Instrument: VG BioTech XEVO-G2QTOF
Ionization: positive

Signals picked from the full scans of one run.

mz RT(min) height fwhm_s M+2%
97.968 0.23 6.2e1 2 -
110.009 0.76 1.5e2 3 -
122.924 0.83 1.6e3 2 -
381.079 0.94 2.4e3 6 -
383.081 0.94 3.0e2 5 -
111.008 1.22 9.7e1 10 -
68.997 1.23 1.7e2 7 -
111.002 1.25 5.9e1 10 -
129.020 1.27 6.0e1 11 -
116.016 1.37 9.9e1 4 -
142.030 1.37 6.1e1 6 -
179.048 1.39 6.9e2 7 -
170.030 1.39 3.5e1 6 -
308.090 1.40 6.9e2 6 -
162.023 1.40 4.0e2 5 -
76.021 1.40 2.1e2 4 -
233.064 1.40 1.6e2 4 -
84.042 1.40 1.6e2 5 -
130.050 1.40 9.4e1 5 -
233.054 1.41 1.5e2 5 -
68.996 1.48 2.1e2 5 -
87.006 1.48 7.9e1 4 -
111.008 1.52 2.0e2 7 -
129.018 1.52 1.3e2 8 -
136.076 1.76 1.4e2 2 -
86.096 1.81 6.3e2 7 -
69.071 1.81 4.2e1 4 -
132.109 1.87 4.4e1 6 -
132.102 1.88 1.7e2 6 -
87.099 1.89 7.9e1 3 -
151.076 2.04 3.2e2 4 -
119.048 2.06 1.7e2 3 -
135.045 2.15 9.7e1 4 -
145.029 2.16 2.0e2 5 -
89.038 2.17 1.5e2 2 -
89.037 2.19 1.4e2 6 -
146.035 2.19 2.8e1 5 -
234.117 2.21 2.3e2 2 -
163.039 2.21 1.1e3 3 -
145.027 2.21 3.5e2 4 -
